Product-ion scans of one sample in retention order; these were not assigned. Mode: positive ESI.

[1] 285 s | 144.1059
40.0541 = 67 / 58.0689 = 156 /
58.9817 = 156 / 75.9452 = 156 /
84.0824 = 999 / 98.1021 = 78 /
102.9703 = 234 / 109.8822 = 78 /
129.0875 = 78 / 144.1060 = 78

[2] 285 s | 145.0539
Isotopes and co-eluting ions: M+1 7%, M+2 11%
43.0200 = 250 / 58.0646 = 250 /
58.9785 = 500 / 59.9832 = 250 /
62.9335 = 999 / 76.0923 = 250 /
84.0785 = 250 / 85.0309 = 749 /
97.0776 = 250 / 106.0433 = 250

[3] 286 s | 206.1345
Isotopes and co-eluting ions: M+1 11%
43.0181 = 40 / 57.0348 = 31 /
60.0823 = 121 / 61.0843 = 28 /
83.0008 = 23 / 85.0296 = 999 /
86.0330 = 436 / 87.0357 = 744 /
144.1060 = 33 / 146.1104 = 28

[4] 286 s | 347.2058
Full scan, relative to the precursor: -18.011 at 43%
74.0624 = 47 / 85.0283 = 150 /
86.0969 = 999 / 87.0371 = 93 /
98.9769 = 47 / 120.0711 = 63 /
144.1093 = 63 / 215.1402 = 79 /
230.0801 = 63 / 287.1350 = 110

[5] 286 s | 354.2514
40.9314 = 32 / 58.0636 = 63 /
66.9892 = 32 / 86.0369 = 63 /
128.1122 = 63 / 196.1014 = 63 /
241.1611 = 228 / 272.0244 = 63 /
281.1959 = 63 / 354.2545 = 999

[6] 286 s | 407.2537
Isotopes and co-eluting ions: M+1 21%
60.0823 = 24 / 85.0309 = 96 /
145.0523 = 43 / 204.1308 = 999

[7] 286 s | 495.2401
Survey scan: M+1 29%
120.0803 = 66 / 145.0557 = 53 /
204.1328 = 999 / 205.1078 = 53 /
216.1060 = 53 / 255.1154 = 53 /
273.1265 = 66 / 392.2096 = 66 /
402.1917 = 76 / 435.0925 = 72

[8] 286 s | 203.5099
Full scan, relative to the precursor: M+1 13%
60.0824 = 44 / 85.0311 = 999

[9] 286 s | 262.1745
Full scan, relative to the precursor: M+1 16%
59.0509 = 58 / 60.0835 = 47 /
85.0311 = 999 / 144.1062 = 35 /
145.0559 = 50

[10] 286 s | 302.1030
56.9691 = 60 / 85.0311 = 490 /
98.9798 = 999 / 147.9870 = 221 /
172.9487 = 120 / 183.0045 = 298 /
192.0355 = 90 / 202.0263 = 90 /
220.0412 = 301 / 262.1833 = 90

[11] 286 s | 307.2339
60.0824 = 32 / 104.1103 = 999

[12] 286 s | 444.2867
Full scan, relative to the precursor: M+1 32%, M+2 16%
85.0324 = 45 / 145.0559 = 39 /
204.1272 = 999 / 241.1615 = 203 /
403.0638 = 39

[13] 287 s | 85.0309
41.0385 = 110 / 42.0358 = 999 /
43.0219 = 58 / 44.0129 = 58 /
45.0011 = 167 / 53.0740 = 58 /
57.0391 = 110 / 59.9931 = 58 /
61.9010 = 58 / 85.0324 = 167

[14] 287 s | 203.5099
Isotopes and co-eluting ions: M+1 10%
60.0824 = 45 / 85.0311 = 999

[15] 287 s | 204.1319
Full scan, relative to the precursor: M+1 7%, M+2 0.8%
43.0190 = 23 / 57.0347 = 21 /
60.0822 = 77 / 85.0347 = 999 /
144.1075 = 20

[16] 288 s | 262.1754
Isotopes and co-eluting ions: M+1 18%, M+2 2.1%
59.0496 = 53 / 60.0811 = 50 /
85.0308 = 999 / 144.1058 = 36 /
145.0521 = 43 / 262.1735 = 25

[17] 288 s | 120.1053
43.0199 = 114 / 58.0667 = 875 /
59.0734 = 428 / 60.0822 = 111 /
61.0304 = 46 / 77.0415 = 165 /
91.0577 = 72 / 102.0950 = 999 /
103.0587 = 98 / 120.1064 = 71

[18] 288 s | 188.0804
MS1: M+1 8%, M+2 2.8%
58.0678 = 110 / 72.0837 = 137 /
99.0271 = 512 / 102.0922 = 137 /
106.0693 = 137 / 107.0732 = 317 /
139.0460 = 757 / 140.0620 = 200 /
152.0574 = 522 / 170.0679 = 999

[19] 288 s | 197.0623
56.9668 = 999 / 70.0672 = 193 /
70.9606 = 290 / 72.0790 = 193 /
72.9382 = 290 / 94.0019 = 193 /
97.0027 = 290 / 108.0176 = 290 /
142.9575 = 387 / 151.0954 = 290

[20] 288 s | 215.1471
42.0365 = 22 / 44.0510 = 22 /
56.9657 = 34 / 70.0649 = 36 /
72.0826 = 999 / 98.9781 = 92 /
112.9258 = 22 / 142.9575 = 22 /
154.9390 = 60

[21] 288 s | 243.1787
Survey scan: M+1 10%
58.0656 = 116 / 72.0814 = 100 /
84.0810 = 85 / 98.9781 = 30 /
116.1110 = 30 / 197.1713 = 999 /
243.1794 = 741

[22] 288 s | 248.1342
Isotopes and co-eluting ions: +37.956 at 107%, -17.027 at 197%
56.9647 = 52 / 70.0684 = 934 /
82.0000 = 86 / 85.0308 = 52 /
113.0722 = 984 / 114.0577 = 999 /
115.0881 = 189 / 116.0732 = 52 /
159.0825 = 97 / 197.1693 = 66

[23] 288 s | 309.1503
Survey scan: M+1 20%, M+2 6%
81.0457 = 35 / 122.0735 = 461 /
140.0553 = 41 / 170.0697 = 999 /
188.0825 = 376

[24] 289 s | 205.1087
60.0834 = 122 / 61.0876 = 34 /
85.0309 = 999 / 86.0356 = 729 /
100.0240 = 99 / 118.0699 = 20 /
145.1115 = 28

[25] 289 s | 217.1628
58.0700 = 188 / 60.0834 = 251 /
70.0673 = 251 / 84.0850 = 251 /
85.0309 = 999 / 86.0330 = 954 /
98.9783 = 939 / 100.0268 = 251 /
116.0733 = 251 / 171.1529 = 815

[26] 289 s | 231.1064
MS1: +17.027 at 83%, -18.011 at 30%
44.0502 = 35 / 45.0331 = 35 /
70.0650 = 999 / 72.0814 = 35 /
86.0656 = 35 / 98.9727 = 35 /
100.0760 = 35 / 113.0813 = 35 /
116.0733 = 868 / 171.1584 = 71

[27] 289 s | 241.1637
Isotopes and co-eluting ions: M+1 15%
58.0668 = 216 / 70.0661 = 28 /
84.0811 = 170 / 98.0994 = 24 /
98.9769 = 657 / 128.1090 = 104 /
144.1060 = 18 / 168.1072 = 16 /
196.1034 = 122 / 241.1632 = 999

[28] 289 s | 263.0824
59.0530 = 112 / 60.0823 = 112 /
85.0322 = 559 / 86.0356 = 224 /
98.9810 = 518 / 143.0300 = 112 /
144.1077 = 112 / 196.1152 = 112 /
241.1632 = 999 / 263.0848 = 168

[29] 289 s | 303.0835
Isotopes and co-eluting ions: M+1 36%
56.9658 = 65 / 85.0296 = 65 /
86.0982 = 540 / 98.9769 = 65 /
113.0260 = 65 / 115.0505 = 65 /
116.0733 = 65 / 127.0423 = 999 /
188.0115 = 161 / 189.1346 = 65

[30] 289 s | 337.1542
56.9626 = 182 / 86.1021 = 273 /
116.0748 = 182 / 127.0423 = 182 /
132.9967 = 182 / 147.9884 = 273 /
154.0919 = 182 / 176.0449 = 182 /
182.0776 = 273 / 220.0367 = 999

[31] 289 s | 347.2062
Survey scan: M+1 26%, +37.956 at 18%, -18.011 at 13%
72.0814 = 656 / 74.0600 = 308 /
84.0463 = 231 / 86.0995 = 643 /
87.0567 = 154 / 128.1138 = 308 /
130.0522 = 982 / 147.0820 = 999 /
173.1370 = 231 / 248.1312 = 832

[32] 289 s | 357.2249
70.0685 = 999 / 72.0755 = 500 /
86.0943 = 999 / 112.0391 = 500 /
116.0582 = 500 / 122.1590 = 500 /
130.0506 = 999 / 244.1427 = 999 /
256.0456 = 999 / 260.1615 = 999

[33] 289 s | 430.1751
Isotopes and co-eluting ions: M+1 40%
79.0504 = 171 / 112.1313 = 171 /
116.0779 = 171 / 136.0645 = 999 /
140.8667 = 343 / 147.1416 = 171 /
154.0274 = 171 / 156.8641 = 171 /
228.1741 = 343 / 268.1167 = 343

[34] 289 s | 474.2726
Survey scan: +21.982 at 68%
70.0720 = 333 / 74.0612 = 333 /
86.0826 = 333 / 113.1142 = 333 /
116.0718 = 999 / 162.0566 = 333 /
286.1904 = 999 / 341.1833 = 999 /
359.1062 = 666 / 430.1670 = 666

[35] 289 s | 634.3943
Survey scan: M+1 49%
159.9862 = 50 / 194.7890 = 50 /
228.1358 = 50 / 292.8307 = 50 /
300.2531 = 50 / 328.2561 = 50 /
335.6740 = 50 / 341.1989 = 50 /
379.9494 = 50 / 634.3913 = 999

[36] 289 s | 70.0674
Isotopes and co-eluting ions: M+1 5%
40.9206 = 6 / 41.0385 = 88 /
42.0339 = 15 / 43.0578 = 73 /
44.0511 = 54 / 45.0067 = 6 /
53.0391 = 22 / 54.0128 = 15 /
68.0516 = 186 / 70.0685 = 999

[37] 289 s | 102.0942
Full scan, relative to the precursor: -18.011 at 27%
41.0439 = 41 / 42.0357 = 41 /
43.0181 = 41 / 46.9988 = 20 /
58.0646 = 999 / 59.0746 = 141 /
68.0516 = 41 / 70.0685 = 81 /
87.0711 = 61 / 102.0923 = 41

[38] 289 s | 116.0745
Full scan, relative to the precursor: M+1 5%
70.0673 = 999

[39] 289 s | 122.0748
70.0673 = 999

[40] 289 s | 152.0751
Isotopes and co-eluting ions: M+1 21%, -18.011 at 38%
47.9107 = 106 / 52.0256 = 106 /
56.0499 = 574 / 61.0118 = 211 /
62.0192 = 106 / 63.0082 = 999 /
72.0349 = 106 / 107.0763 = 423 /
135.0271 = 211 / 152.0766 = 211

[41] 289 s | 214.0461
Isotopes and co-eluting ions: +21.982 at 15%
54.9849 = 29 / 56.9668 = 103 /
70.0673 = 328 / 71.9526 = 29 /
72.9623 = 29 / 98.9769 = 999 /
105.9985 = 54 / 136.0120 = 85 /
154.0222 = 29

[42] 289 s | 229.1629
60.0856 = 197 / 70.0650 = 999 /
82.0013 = 197 / 86.1008 = 295 /
98.9769 = 394 / 102.9290 = 197 /
114.0743 = 197 / 116.0764 = 295 /
142.0903 = 940 / 146.9235 = 295

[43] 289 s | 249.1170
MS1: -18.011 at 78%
48.0003 = 250 / 56.0541 = 500 /
59.0357 = 250 / 60.0485 = 250 /
66.0607 = 250 / 70.0661 = 250 /
74.0612 = 999 / 106.9658 = 500 /
116.0733 = 500 / 142.0886 = 500

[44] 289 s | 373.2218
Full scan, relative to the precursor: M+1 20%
70.0661 = 999 / 86.0956 = 337 /
127.0914 = 86 / 143.1224 = 142 /
155.0827 = 995 / 171.1198 = 139 /
219.1370 = 69 / 240.1865 = 52 /
268.1742 = 69 / 276.1613 = 52

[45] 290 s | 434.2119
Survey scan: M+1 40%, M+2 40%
70.0661 = 385 / 86.0982 = 257 /
127.1152 = 257 / 155.0879 = 257 /
174.0665 = 257 / 253.1148 = 257 /
269.0979 = 257 / 301.1035 = 257 /
319.1035 = 999 / 434.2135 = 257

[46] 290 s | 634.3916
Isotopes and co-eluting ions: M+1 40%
62.0325 = 26 / 63.0182 = 26 /
160.0378 = 26 / 162.0298 = 26 /
175.0209 = 26 / 184.8186 = 26 /
224.7543 = 26 / 228.1273 = 26 /
353.1998 = 52 / 634.3984 = 999

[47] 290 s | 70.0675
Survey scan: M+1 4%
41.0403 = 90 / 42.0385 = 11 /
43.0551 = 86 / 44.0521 = 21 /
53.0402 = 15 / 54.0356 = 8 /
68.0517 = 84 / 70.0674 = 999

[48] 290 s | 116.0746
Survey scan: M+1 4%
43.0560 = 28 / 68.0517 = 23 /
70.0721 = 999

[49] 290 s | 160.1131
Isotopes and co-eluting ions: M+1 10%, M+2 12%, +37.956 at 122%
70.0674 = 999

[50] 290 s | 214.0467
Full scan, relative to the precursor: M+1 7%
54.9881 = 49 / 56.9648 = 89 /
70.0651 = 322 / 71.9539 = 43 /
72.9600 = 27 / 98.9770 = 999 /
105.9986 = 75 / 136.0089 = 153 /
152.0058 = 27 / 154.0224 = 48

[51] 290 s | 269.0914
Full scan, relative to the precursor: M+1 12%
56.9648 = 325 / 70.0674 = 560 /
72.9612 = 146 / 98.9798 = 165 /
106.0001 = 165 / 136.0089 = 480 /
152.0075 = 143 / 154.0241 = 999 /
172.0350 = 70 / 269.0913 = 250

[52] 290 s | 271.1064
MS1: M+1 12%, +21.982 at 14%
56.9648 = 686 / 70.0651 = 528 /
72.9588 = 172 / 84.9650 = 172 /
98.9756 = 678 / 105.9986 = 172 /
136.0138 = 430 / 154.0258 = 999 /
156.0399 = 516 / 271.1100 = 258

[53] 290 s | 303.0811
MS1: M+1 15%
70.0662 = 500 / 81.9964 = 500 /
86.0983 = 500 / 89.9735 = 500 /
102.9519 = 500 / 112.0125 = 500 /
127.0440 = 999 / 136.0073 = 500 /
154.0241 = 749 / 188.0098 = 999

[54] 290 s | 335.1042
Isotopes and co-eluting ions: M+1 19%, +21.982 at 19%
56.9648 = 107 / 147.9869 = 215 /
154.0258 = 107 / 176.0452 = 107 /
202.0242 = 161 / 206.0169 = 107 /
220.0349 = 999 / 222.0009 = 107 /
229.0498 = 107 / 275.0953 = 161

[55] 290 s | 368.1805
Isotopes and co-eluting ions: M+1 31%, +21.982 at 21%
70.0662 = 38 / 116.0750 = 67 /
138.0422 = 23 / 189.0982 = 23 /
207.1055 = 53 / 235.1043 = 110 /
253.1152 = 999 / 269.0936 = 23 /
271.1239 = 56

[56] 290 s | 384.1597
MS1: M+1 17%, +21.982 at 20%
70.0651 = 36 / 116.0720 = 56 /
136.0089 = 31 / 154.0241 = 104 /
251.0824 = 25 / 269.0913 = 999 /
287.1021 = 42

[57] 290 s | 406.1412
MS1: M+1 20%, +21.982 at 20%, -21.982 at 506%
116.0765 = 22 / 154.0241 = 55 /
251.0824 = 22 / 269.0936 = 315 /
287.1021 = 38 / 291.0710 = 999 /
309.0842 = 47 / 406.1364 = 22

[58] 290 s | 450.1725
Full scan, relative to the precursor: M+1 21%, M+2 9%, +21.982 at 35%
70.0686 = 26 / 83.0867 = 26 /
116.0704 = 26 / 147.9869 = 38 /
220.0432 = 73 / 269.0982 = 38 /
275.1000 = 113 / 291.0782 = 115 /
317.0987 = 51 / 335.1056 = 999

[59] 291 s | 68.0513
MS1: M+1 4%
41.0403 = 999 / 43.4099 = 105 /
43.5767 = 105 / 46.5576 = 105 /
49.0911 = 105 / 54.0129 = 105 /
54.7830 = 105 / 55.8975 = 105 /
57.2409 = 105 / 68.0540 = 315

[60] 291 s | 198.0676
54.9860 = 51 / 70.0662 = 321 /
98.9770 = 999 / 152.0630 = 34

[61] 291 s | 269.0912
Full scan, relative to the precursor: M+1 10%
56.9648 = 130 / 70.0651 = 598 /
72.9624 = 195 / 106.0015 = 180 /
136.0105 = 686 / 152.0041 = 218 /
154.0206 = 999 / 172.0350 = 98 /
223.0764 = 82 / 269.0890 = 195

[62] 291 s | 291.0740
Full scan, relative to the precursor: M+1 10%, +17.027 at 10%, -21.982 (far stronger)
56.9669 = 500 / 68.0482 = 250 /
70.0674 = 749 / 116.0704 = 500 /
136.0122 = 500 / 137.0500 = 500 /
154.0276 = 999 / 159.0333 = 749 /
172.0294 = 500 / 269.0913 = 749

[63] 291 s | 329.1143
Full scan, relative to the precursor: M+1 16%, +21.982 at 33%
70.0662 = 350 / 98.9784 = 210 /
136.0138 = 85 / 154.0206 = 482 /
168.0437 = 85 / 172.0313 = 68 /
214.0432 = 999 / 223.0869 = 85 /
251.0802 = 85 / 269.0913 = 692

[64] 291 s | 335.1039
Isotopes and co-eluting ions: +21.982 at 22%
56.9680 = 83 / 70.0662 = 125 /
98.9882 = 83 / 147.9903 = 265 /
154.0276 = 125 / 202.0262 = 125 /
214.0473 = 267 / 220.0390 = 999 /
269.0959 = 166 / 275.1000 = 125

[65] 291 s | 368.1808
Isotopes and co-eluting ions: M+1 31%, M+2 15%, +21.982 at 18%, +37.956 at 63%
70.0674 = 70 / 116.0720 = 52 /
189.0904 = 23 / 207.1055 = 71 /
209.1147 = 29 / 235.0978 = 105 /
253.1107 = 999 / 271.1262 = 54

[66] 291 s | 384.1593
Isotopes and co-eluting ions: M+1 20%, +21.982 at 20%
70.0651 = 30 / 116.0735 = 52 /
154.0224 = 74 / 251.0757 = 27 /
253.1085 = 23 / 269.0936 = 999 /
287.1021 = 54

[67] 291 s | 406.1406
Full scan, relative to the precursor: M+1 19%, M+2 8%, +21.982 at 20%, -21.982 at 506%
116.0735 = 37 / 138.0538 = 25 /
154.0224 = 37 / 172.0368 = 25 /
194.0153 = 37 / 251.0846 = 37 /
269.0844 = 530 / 287.1045 = 50 /
291.0758 = 999 / 309.0866 = 69

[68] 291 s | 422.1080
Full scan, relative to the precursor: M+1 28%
49.0340 = 36 / 61.0218 = 36 /
97.0265 = 36 / 269.0982 = 72 /
291.0638 = 338 / 307.0516 = 108 /
325.0435 = 220 / 374.0721 = 72 /
406.1166 = 72 / 422.1055 = 999

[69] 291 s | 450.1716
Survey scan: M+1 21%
220.0370 = 62 / 269.0913 = 80 /
275.0953 = 138 / 317.0887 = 27 /
335.1030 = 999

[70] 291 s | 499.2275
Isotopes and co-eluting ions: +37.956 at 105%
269.0890 = 999 / 287.1021 = 104 /
335.1056 = 56 / 384.1609 = 228 /
422.1055 = 25

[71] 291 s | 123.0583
40.0186 = 104 / 41.0268 = 156 /
42.0349 = 999 / 49.9406 = 104 /
77.0393 = 306 / 78.0392 = 156 /
80.0496 = 300 / 81.0485 = 573 /
95.0611 = 156 / 123.0572 = 156

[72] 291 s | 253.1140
44.9691 = 250 / 55.0413 = 250 /
68.0517 = 250 / 70.0663 = 999 /
124.1180 = 500 / 136.0073 = 500 /
138.0472 = 500 / 187.2264 = 500 /
205.0901 = 500 / 235.0915 = 500

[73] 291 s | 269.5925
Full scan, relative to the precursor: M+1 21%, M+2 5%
56.9680 = 192 / 70.0663 = 547 /
72.9612 = 128 / 105.9987 = 321 /
110.0725 = 128 / 136.0106 = 510 /
152.0076 = 192 / 154.0207 = 999 /
155.0217 = 321 / 172.9487 = 128

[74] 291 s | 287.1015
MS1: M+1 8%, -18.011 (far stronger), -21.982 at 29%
41.9693 = 333 / 56.9669 = 333 /
70.0675 = 999 / 72.0804 = 666 /
116.0766 = 666 / 136.0090 = 999 /
154.0242 = 666 / 172.0351 = 666 /
209.0863 = 666 / 269.0938 = 999

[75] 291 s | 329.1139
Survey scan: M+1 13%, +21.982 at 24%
70.0639 = 129 / 98.9770 = 166 /
116.0720 = 79 / 136.0106 = 79 /
154.0224 = 273 / 168.0401 = 79 /
214.0454 = 999 / 251.0758 = 63 /
269.0914 = 583 / 287.0974 = 63

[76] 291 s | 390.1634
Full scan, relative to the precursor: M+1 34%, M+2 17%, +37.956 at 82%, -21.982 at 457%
70.0686 = 86 / 101.1334 = 43 /
116.0751 = 43 / 154.0259 = 129 /
160.0416 = 86 / 214.0454 = 172 /
269.0914 = 86 / 273.0782 = 86 /
275.0978 = 999 / 390.1645 = 86

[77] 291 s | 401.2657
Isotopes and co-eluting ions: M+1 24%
70.0675 = 275 / 86.1049 = 414 /
116.0735 = 344 / 156.1208 = 138 /
158.0990 = 138 / 175.1216 = 463 /
271.1911 = 275 / 275.1001 = 206 /
286.1101 = 138 / 401.2657 = 999

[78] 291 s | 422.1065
61.0229 = 50 / 63.9904 = 50 /
91.8953 = 50 / 115.9555 = 50 /
116.0720 = 100 / 291.0639 = 100 /
307.0394 = 151 / 325.0537 = 151 /
401.2686 = 151 / 422.1028 = 999

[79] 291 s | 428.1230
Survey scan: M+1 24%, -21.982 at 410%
116.0705 = 71 / 138.0571 = 71 /
160.0363 = 258 / 198.0668 = 162 /
253.1153 = 999 / 291.0759 = 71 /
313.0874 = 71 / 368.1757 = 183 /
422.1115 = 119 / 428.1270 = 129

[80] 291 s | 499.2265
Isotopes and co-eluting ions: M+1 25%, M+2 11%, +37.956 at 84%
116.0766 = 25 / 198.0708 = 25 /
253.1131 = 77 / 268.2599 = 25 /
269.0891 = 999 / 287.0927 = 50 /
368.1811 = 25 / 384.1556 = 331 /
415.0384 = 25 / 422.1086 = 25

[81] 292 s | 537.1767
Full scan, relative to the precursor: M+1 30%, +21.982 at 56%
87.8784 = 38 / 138.0571 = 38 /
147.0703 = 57 / 148.0793 = 38 /
269.0868 = 124 / 282.0620 = 95 /
384.1612 = 95 / 416.0468 = 76 /
422.1115 = 999 / 504.1183 = 57

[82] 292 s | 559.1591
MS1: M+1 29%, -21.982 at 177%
63.0027 = 33 / 70.0592 = 33 /
75.9785 = 33 / 90.0536 = 33 /
131.0898 = 33 / 138.0638 = 98 /
269.0938 = 164 / 384.1639 = 543 /
422.1057 = 274 / 559.1608 = 999

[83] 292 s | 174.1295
43.0201 = 203 / 45.0360 = 135 /
46.0651 = 270 / 57.0487 = 203 /
59.0617 = 135 / 69.0372 = 135 /
70.0698 = 589 / 71.0638 = 914 /
86.0645 = 270 / 87.0451 = 999

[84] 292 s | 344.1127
58.0690 = 35 / 70.0722 = 35 /
87.0451 = 70 / 98.9896 = 70 /
116.0735 = 70 / 150.0611 = 999 /
168.0620 = 70 / 188.0157 = 106 /
303.0802 = 141 / 327.0941 = 70

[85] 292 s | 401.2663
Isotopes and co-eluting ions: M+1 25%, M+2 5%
70.0675 = 215 / 86.1023 = 408 /
112.0943 = 143 / 116.0705 = 286 /
141.1072 = 143 / 158.0954 = 286 /
175.1234 = 620 / 227.1481 = 286 /
271.1865 = 286 / 401.2686 = 999

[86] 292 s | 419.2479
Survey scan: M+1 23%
55.0538 = 400 / 71.0911 = 400 /
72.0828 = 999 / 147.1197 = 599 /
149.0214 = 400 / 246.1940 = 599 /
253.1734 = 400 / 304.0768 = 799 /
401.2657 = 599 / 419.2520 = 799

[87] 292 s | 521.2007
50.0301 = 73 / 62.0636 = 73 /
75.0625 = 73 / 81.9379 = 73 /
103.0005 = 73 / 116.0781 = 73 /
118.8701 = 73 / 291.0807 = 999 /
406.1395 = 902 / 424.1466 = 146

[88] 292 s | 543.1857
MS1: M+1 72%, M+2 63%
52.0511 = 250 / 72.0947 = 250 /
84.9559 = 250 / 104.1103 = 500 /
124.1055 = 250 / 138.0555 = 500 /
160.0363 = 500 / 291.0759 = 500 /
406.1253 = 500 / 428.1328 = 999

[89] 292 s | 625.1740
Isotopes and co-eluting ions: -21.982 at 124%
63.9466 = 157 / 66.9744 = 157 /
118.8885 = 157 / 128.0822 = 157 /
140.1506 = 157 / 143.1361 = 157 /
465.2864 = 314 / 510.0997 = 999 /
543.1823 = 314 / 625.1769 = 314

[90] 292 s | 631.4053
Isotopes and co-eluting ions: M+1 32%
160.0487 = 131 / 167.8179 = 65 /
169.9273 = 65 / 205.8980 = 65 /
233.0489 = 65 / 240.0236 = 65 /
241.1768 = 65 / 510.0934 = 131 /
516.1292 = 131 / 631.4014 = 999

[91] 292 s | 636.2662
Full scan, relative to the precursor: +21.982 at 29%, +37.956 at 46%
79.9264 = 141 / 138.0555 = 141 /
160.0381 = 282 / 162.1893 = 141 /
176.8386 = 141 / 178.1568 = 282 /
210.2096 = 141 / 406.1281 = 282 /
521.1893 = 999 / 631.3943 = 901

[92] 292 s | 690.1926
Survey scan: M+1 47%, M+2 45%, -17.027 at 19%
153.9370 = 133 / 160.0523 = 133 /
191.0008 = 133 / 206.7761 = 133 /
224.8031 = 133 / 227.0677 = 133 /
250.2281 = 133 / 575.1148 = 266 /
636.3904 = 266 / 690.1971 = 999

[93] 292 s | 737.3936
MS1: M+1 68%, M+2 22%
76.0863 = 79 / 85.8885 = 79 /
99.8514 = 79 / 134.1046 = 79 /
138.0555 = 79 / 143.9612 = 79 /
211.7528 = 157 / 622.1550 = 157 /
677.2656 = 157 / 737.3912 = 999

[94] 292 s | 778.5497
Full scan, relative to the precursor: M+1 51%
116.0705 = 999 / 140.9720 = 107 /
145.0001 = 107 / 152.1341 = 107 /
290.9177 = 215 / 603.1833 = 215 /
604.0742 = 215 / 663.4787 = 322 /
685.0819 = 215 / 737.4026 = 322

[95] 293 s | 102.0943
41.0394 = 24 / 42.0384 = 47 /
44.0502 = 24 / 44.9784 = 47 /
46.9988 = 24 / 55.9468 = 24 /
56.0520 = 47 / 58.0679 = 999 /
59.0757 = 147 / 72.0469 = 47

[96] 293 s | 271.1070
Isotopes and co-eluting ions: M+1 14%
56.9658 = 390 / 58.0679 = 130 /
70.0674 = 260 / 72.9611 = 260 /
98.9783 = 519 / 136.0121 = 519 /
152.0750 = 390 / 154.0222 = 999 /
156.0380 = 519 / 269.0887 = 260

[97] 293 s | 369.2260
56.9658 = 203 / 70.0662 = 305 /
72.0815 = 305 / 94.9131 = 203 /
116.0779 = 203 / 155.0862 = 305 /
188.0096 = 203 / 208.1097 = 203 /
253.1194 = 305 / 254.1176 = 999

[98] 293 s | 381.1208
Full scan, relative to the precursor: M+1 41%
48.0538 = 182 / 70.0697 = 182 /
72.9587 = 182 / 74.0661 = 182 /
87.0777 = 182 / 92.9694 = 182 /
116.0719 = 545 / 263.0781 = 726 /
308.1013 = 999 / 321.1302 = 363

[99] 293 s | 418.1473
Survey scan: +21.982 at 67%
56.9510 = 77 / 70.0697 = 154 /
72.0564 = 77 / 96.0129 = 154 /
116.0688 = 77 / 171.1162 = 77 /
171.9850 = 77 / 188.0115 = 154 /
285.0670 = 154 / 303.0797 = 999

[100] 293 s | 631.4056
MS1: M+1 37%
101.1220 = 51 / 116.0749 = 102 /
160.0360 = 51 / 201.9202 = 51 /
303.0920 = 51 / 324.2480 = 51 /
342.0822 = 51 / 479.4672 = 102 /
569.3921 = 102 / 631.4040 = 999

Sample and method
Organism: Homo sapiens
Acquired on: ABI Sciex 6600 TripleTOF
Preparation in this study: Cells extracted with acetonitrile:methanol:water 2:2:1 with labeled internal standards, homogenized, sonicated, dried, reconstituted in 50% acetonitrile; HILIC (BEH Amide) UPLC with TripleTOF 6600 IDA, positive mode.
Study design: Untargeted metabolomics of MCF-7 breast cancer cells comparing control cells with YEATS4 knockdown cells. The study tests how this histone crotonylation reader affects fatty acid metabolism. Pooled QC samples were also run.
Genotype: YEATS8 knockdown
Strain: MCF-7
Material: breast cancer cells
Study: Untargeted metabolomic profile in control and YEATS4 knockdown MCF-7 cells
